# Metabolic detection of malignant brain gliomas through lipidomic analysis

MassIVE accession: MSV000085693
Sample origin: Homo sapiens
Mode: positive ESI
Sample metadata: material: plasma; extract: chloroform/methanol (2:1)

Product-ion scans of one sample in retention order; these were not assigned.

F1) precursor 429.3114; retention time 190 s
# Dominant (above 50% of base peak)
390.334 391.337
# Intermediate (15-50%)
429.310 392.341
# Minor (below 15%)
376.318 377.323 361.020 59.061 85.065 69.071 88.113 393.345 338.340 184.073 61.040 331.046 95.086

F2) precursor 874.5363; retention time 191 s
# Dominant (above 50% of base peak)
184.073
# Intermediate (15-50%)
86.097
# Minor (below 15%)
874.537 125.000 185.077 104.107 71.074

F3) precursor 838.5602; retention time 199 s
# Dominant (above 50% of base peak)
184.073
# Intermediate (15-50%)
86.097
# Minor (below 15%)
838.559 125.000 60.082 104.107 185.077 71.074 98.984

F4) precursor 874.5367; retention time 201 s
# Dominant (above 50% of base peak)
184.073
# Intermediate (15-50%)
86.097
# Minor (below 15%)
874.535 125.000 185.077 104.108 71.073 98.985

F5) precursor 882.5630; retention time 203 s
# Dominant (above 50% of base peak)
184.073
# Intermediate (15-50%)
86.097 882.562
# Minor (below 15%)
125.000 185.077 104.107 71.073

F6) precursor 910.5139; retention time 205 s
# Dominant (above 50% of base peak)
184.073
# Intermediate (15-50%)
86.097 910.507
# Minor (below 15%)
125.000 185.077 71.074 653.475 91.935 104.108

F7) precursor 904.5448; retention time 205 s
# Dominant (above 50% of base peak)
184.073
# Intermediate (15-50%)
86.097 904.546 685.498
# Minor (below 15%)
125.000 185.076 845.456 721.476 686.497 846.592 88.113 676.060 248.101 91.930 829.391 103.073 149.881

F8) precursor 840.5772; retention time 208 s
# Dominant (above 50% of base peak)
184.073
# Intermediate (15-50%)
86.097
# Minor (below 15%)
840.574 125.000 185.077 60.082 104.108 59.061 71.074 87.100 657.508 822.552

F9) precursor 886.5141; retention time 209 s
# Dominant (above 50% of base peak)
184.073
# Intermediate (15-50%)
86.097 886.509
# Minor (below 15%)
125.000 185.077 828.532 629.475 140.069 88.112 104.107 71.074 98.985 146.982

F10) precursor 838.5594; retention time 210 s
# Dominant (above 50% of base peak)
184.073
# Intermediate (15-50%)
86.097
# Minor (below 15%)
838.560 125.000 104.107 60.082 185.077 59.061 98.984

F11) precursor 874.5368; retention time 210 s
# Dominant (above 50% of base peak)
184.073
# Intermediate (15-50%)
86.097 874.533
# Minor (below 15%)
125.000 185.077 104.107 653.477 654.480 71.073

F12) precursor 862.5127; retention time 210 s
# Dominant (above 50% of base peak)
184.073
# Intermediate (15-50%)
86.097
# Minor (below 15%)
862.522 219.174 125.000 679.488 185.077 163.112 60.081 803.473 71.074 104.107 680.492

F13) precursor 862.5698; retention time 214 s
# Dominant (above 50% of base peak)
184.073
# Intermediate (15-50%)
86.097
# Minor (below 15%)
219.174 125.000 60.081 163.112 185.077 679.485 91.929 107.050 104.107 678.482 220.178

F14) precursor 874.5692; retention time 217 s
# Dominant (above 50% of base peak)
184.073
# Intermediate (15-50%)
86.097
# Minor (below 15%)
125.000 219.174 104.108 185.078 71.074 653.472 654.476 816.571

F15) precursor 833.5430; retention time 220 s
# Dominant (above 50% of base peak)
219.174
# Intermediate (15-50%)
184.073
# Minor (below 15%)
163.112 220.177 220.097 217.158 524.274 203.143 86.097 260.164 306.108 179.106 161.097 91.936 468.213 125.000 185.077 346.176 107.050 833.536

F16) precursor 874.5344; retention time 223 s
# Dominant (above 50% of base peak)
184.073
# Intermediate (15-50%)
86.097 874.534
# Minor (below 15%)
125.000 104.108 185.077

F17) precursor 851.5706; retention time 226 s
# Dominant (above 50% of base peak)
184.073
# Intermediate (15-50%)
86.097
# Minor (below 15%)
851.562 125.000 104.107 185.077 60.082 815.593 71.074

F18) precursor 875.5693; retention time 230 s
# Dominant (above 50% of base peak)
184.073
# Intermediate (15-50%)
86.097
# Minor (below 15%)
125.000 104.108 185.078 839.584 71.074 91.936

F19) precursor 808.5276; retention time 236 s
# Dominant (above 50% of base peak)
184.073
# Intermediate (15-50%)
86.097
# Minor (below 15%)
185.077 125.000 808.520 60.082 775.563 757.552 758.558 87.100 789.576 71.074

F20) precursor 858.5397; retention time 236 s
# Dominant (above 50% of base peak)
184.073
# Intermediate (15-50%)
86.097
# Minor (below 15%)
858.531 125.000 185.077 60.082 104.108

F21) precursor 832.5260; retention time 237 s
# Dominant (above 50% of base peak)
184.073
# Intermediate (15-50%)
86.097
# Minor (below 15%)
125.000 832.515 60.082 185.077 71.074

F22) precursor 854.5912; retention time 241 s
# Dominant (above 50% of base peak)
184.073
# Intermediate (15-50%)
86.097
# Minor (below 15%)
854.590 125.000 60.082 185.077 71.074 104.107 98.984

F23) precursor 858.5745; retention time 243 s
# Dominant (above 50% of base peak)
184.073
# Intermediate (15-50%)
86.097
# Minor (below 15%)
125.000 185.076 186.078 60.082 60.065 367.902 747.000 427.940 71.074 512.835 87.100 72.940

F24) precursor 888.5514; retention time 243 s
# Dominant (above 50% of base peak)
184.073
# Intermediate (15-50%)
86.097
# Minor (below 15%)
125.000 888.542 185.077 104.107 71.074 88.112 91.929

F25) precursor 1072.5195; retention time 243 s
# Dominant (above 50% of base peak)
184.073
# Intermediate (15-50%)
86.097 125.000
# Minor (below 15%)
1072.522 1036.542 198.089 185.077 98.984 1004.512 1037.554 104.107 1035.532 139.015 1034.542 1000.555 478.331 87.100

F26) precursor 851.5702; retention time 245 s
# Dominant (above 50% of base peak)
184.073
# Intermediate (15-50%)
86.097
# Minor (below 15%)
125.000 851.563 185.077 104.107 60.082 815.584 632.525

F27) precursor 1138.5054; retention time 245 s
# Dominant (above 50% of base peak)
184.073
# Intermediate (15-50%)
86.097 125.000 1138.509
# Minor (below 15%)
1102.530 198.089 185.077 98.985 1103.536 1101.526 104.107 1070.484 1100.513 87.100 1066.536 139.016

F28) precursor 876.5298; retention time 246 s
# Dominant (above 50% of base peak)
184.073
# Intermediate (15-50%)
86.097
# Minor (below 15%)
876.533 125.000 693.504 185.077 104.107 71.074 817.488 694.507

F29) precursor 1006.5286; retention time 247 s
# Dominant (above 50% of base peak)
184.073
# Intermediate (15-50%)
86.097
# Minor (below 15%)
125.000 1006.538 970.561 185.077 938.532 969.559 971.548 198.090 98.985 104.107 71.074 968.556

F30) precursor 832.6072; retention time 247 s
# Dominant (above 50% of base peak)
184.073
# Intermediate (15-50%)
86.097
# Minor (below 15%)
125.000 185.078 60.082 104.107 756.545 774.562 91.936

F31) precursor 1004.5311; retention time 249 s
# Dominant (above 50% of base peak)
184.073
# Intermediate (15-50%)
86.097 1004.526
# Minor (below 15%)
125.000 968.555 185.077 71.074 936.532 969.537 104.107 98.985 198.089 91.930 932.574

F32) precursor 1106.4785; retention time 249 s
# Dominant (above 50% of base peak)
184.073
# Intermediate (15-50%)
86.097 1106.480
# Minor (below 15%)
125.000 1070.499 198.089 185.076 1071.499 98.985 1069.501 1034.506 139.015 104.107 1038.471

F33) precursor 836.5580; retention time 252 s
# Dominant (above 50% of base peak)
184.073
# Intermediate (15-50%)
86.097
# Minor (below 15%)
125.000 836.554 185.077 60.081 104.107 71.074

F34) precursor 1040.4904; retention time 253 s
# Dominant (above 50% of base peak)
184.073
# Intermediate (15-50%)
86.097
# Minor (below 15%)
125.000 1040.494 1004.508 198.090 185.077 982.538 98.985 104.107 1005.512

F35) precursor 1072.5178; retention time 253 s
# Dominant (above 50% of base peak)
184.073
# Intermediate (15-50%)
86.097 125.000
# Minor (below 15%)
1072.523 1036.545 185.077 198.089 98.985 1037.557 1004.523 104.107 1034.547 1035.555 1000.572 968.535 139.016 478.331

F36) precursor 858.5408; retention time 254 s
# Dominant (above 50% of base peak)
184.073
# Intermediate (15-50%)
86.097
# Minor (below 15%)
858.540 125.000 60.082 185.077 71.074 104.108

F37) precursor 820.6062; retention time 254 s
# Dominant (above 50% of base peak)
184.073
# Intermediate (15-50%)
86.097
# Minor (below 15%)
820.613 125.000 60.082 185.078 198.089 104.107 71.074 637.477

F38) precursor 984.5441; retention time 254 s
# Dominant (above 50% of base peak)
184.073
# Intermediate (15-50%)
86.097 984.547
# Minor (below 15%)
125.000 185.077 71.074 98.984 104.107 198.090

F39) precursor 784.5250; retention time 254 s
# Dominant (above 50% of base peak)
184.073
# Intermediate (15-50%)
86.097
# Minor (below 15%)
784.525 125.000 60.082 91.936 185.077 104.107 59.061

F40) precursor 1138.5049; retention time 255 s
# Dominant (above 50% of base peak)
184.073
# Intermediate (15-50%)
86.097 1138.509 125.000
# Minor (below 15%)
1102.529 198.089 98.985 185.077 1103.523 1101.538 104.107 1066.548 1100.534 1070.505 1064.556 1034.523 139.016 478.331

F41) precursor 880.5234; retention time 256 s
# Dominant (above 50% of base peak)
184.073 880.520 661.480
# Intermediate (15-50%)
86.097 146.982 821.448 662.483
# Minor (below 15%)
125.000 185.077 71.074 822.457 697.448 67.055 81.070 104.107 95.086 87.100 91.055 79.055 785.468 119.086 83.086

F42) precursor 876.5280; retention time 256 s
# Dominant (above 50% of base peak)
184.073
# Intermediate (15-50%)
86.097 876.531
# Minor (below 15%)
125.000 693.511 185.077 104.107 817.495 71.074

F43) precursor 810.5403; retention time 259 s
# Dominant (above 50% of base peak)
184.073
# Intermediate (15-50%)
86.097
# Minor (below 15%)
810.540 125.000 60.082 185.077 104.107 71.074

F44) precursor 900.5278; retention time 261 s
# Dominant (above 50% of base peak)
184.073
# Intermediate (15-50%)
86.097 900.525
# Minor (below 15%)
125.000 613.480 832.520 185.077 146.982 681.505 71.074 104.107 833.522 98.984 91.929 614.484 864.552 643.487

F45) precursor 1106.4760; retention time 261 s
# Dominant (above 50% of base peak)
184.073
# Intermediate (15-50%)
86.097 1106.480 125.000
# Minor (below 15%)
1070.501 198.089 185.077 98.985 1071.505 139.015 1069.508 104.107 1068.504 1034.524 87.100 1032.544

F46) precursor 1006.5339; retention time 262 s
# Dominant (above 50% of base peak)
184.073
# Intermediate (15-50%)
86.097 1006.536
# Minor (below 15%)
125.000 713.533 970.556 185.077 71.074 714.538 146.982 98.985 104.108 947.455 938.526 198.090 971.570 969.566 699.522

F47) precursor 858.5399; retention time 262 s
# Dominant (above 50% of base peak)
184.073
# Intermediate (15-50%)
86.097
# Minor (below 15%)
125.000 858.538 185.077 60.082 71.074 104.108 98.985

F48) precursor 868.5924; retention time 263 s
# Dominant (above 50% of base peak)
184.073
# Intermediate (15-50%)
810.541 86.097
# Minor (below 15%)
125.000 811.544 185.077 104.107 71.074

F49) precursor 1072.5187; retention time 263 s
# Dominant (above 50% of base peak)
184.073
# Intermediate (15-50%)
86.097
# Minor (below 15%)
125.000 1072.525 1036.550 185.077 198.089 1004.520 98.985 1037.556 1000.571 104.107 968.540 998.566 1035.543 139.015 1034.544

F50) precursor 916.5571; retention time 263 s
# Dominant (above 50% of base peak)
184.073
# Intermediate (15-50%)
86.097
# Minor (below 15%)
125.000 848.557 916.549 858.538 880.585 185.077 849.560 859.542 104.107 881.587 71.074

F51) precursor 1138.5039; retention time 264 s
# Dominant (above 50% of base peak)
184.073
# Intermediate (15-50%)
86.097 1138.510 125.000
# Minor (below 15%)
1102.527 198.089 98.985 185.077 1103.528 104.107 1101.531 1066.550 1100.531 1070.500 139.016

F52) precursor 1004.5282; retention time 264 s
# Dominant (above 50% of base peak)
184.073
# Intermediate (15-50%)
1004.528 86.097 713.533
# Minor (below 15%)
125.000 945.454 714.535 968.553 146.982 185.077 71.074 699.520 98.984 104.107 969.559 936.529 946.468 87.100

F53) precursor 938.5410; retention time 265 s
# Dominant (above 50% of base peak)
184.073
# Intermediate (15-50%)
86.097
# Minor (below 15%)
125.000 902.567 185.077 683.522 903.573 870.541 71.074 146.982 104.107 880.563 98.984 681.500

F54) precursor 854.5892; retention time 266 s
# Dominant (above 50% of base peak)
184.073
# Intermediate (15-50%)
86.097
# Minor (below 15%)
854.589 125.000 671.521 60.082 185.077 146.982 104.108 600.498 795.517 71.074 670.513 672.526 796.442 796.552 636.478 560.507

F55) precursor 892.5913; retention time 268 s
# Dominant (above 50% of base peak)
184.073
# Intermediate (15-50%)
86.097 834.540
# Minor (below 15%)
125.000 835.543 185.077 104.107 71.074

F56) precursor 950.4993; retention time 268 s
# Dominant (above 50% of base peak)
184.073
# Intermediate (15-50%)
86.097 950.505
# Minor (below 15%)
125.000 185.077 914.527 198.089 71.074 98.985 913.526 87.100 104.107 912.531 915.527

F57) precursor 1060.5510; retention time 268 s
# Dominant (above 50% of base peak)
184.073
# Intermediate (15-50%)
86.097 125.000
# Minor (below 15%)
185.077 198.089 104.107 1024.586 98.984 1022.557

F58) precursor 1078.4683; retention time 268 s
# Dominant (above 50% of base peak)
184.073
# Intermediate (15-50%)
86.097
# Minor (below 15%)
125.000 1078.478 185.077 98.985 1042.496 198.089 1041.510 104.108 1040.498 87.100 1004.514 186.078 1043.494

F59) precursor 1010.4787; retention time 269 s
# Dominant (above 50% of base peak)
184.073
# Intermediate (15-50%)
86.097
# Minor (below 15%)
125.000 1010.487 185.077 974.501 71.074 98.985 104.108 975.503 198.089 938.519 942.469 972.528 87.100 186.078 973.513

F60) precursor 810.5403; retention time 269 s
# Dominant (above 50% of base peak)
184.073
# Intermediate (15-50%)
86.097
# Minor (below 15%)
125.000 810.539 60.082 185.077 104.107 71.074

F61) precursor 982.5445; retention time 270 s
# Dominant (above 50% of base peak)
184.073
# Intermediate (15-50%)
86.097 982.546
# Minor (below 15%)
125.000 185.077 946.560 71.074 98.985 104.107 198.089 945.544

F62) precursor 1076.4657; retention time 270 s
# Dominant (above 50% of base peak)
184.073
# Intermediate (15-50%)
86.097
# Minor (below 15%)
125.000 1076.482 185.077 1040.502 98.985 198.089 104.107 1039.513 1041.493 1038.547 87.100 1004.509

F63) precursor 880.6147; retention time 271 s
# Dominant (above 50% of base peak)
184.073
# Intermediate (15-50%)
86.097
# Minor (below 15%)
822.566 125.000 823.569 661.481 185.077 662.484 146.981 104.107 821.445 71.074
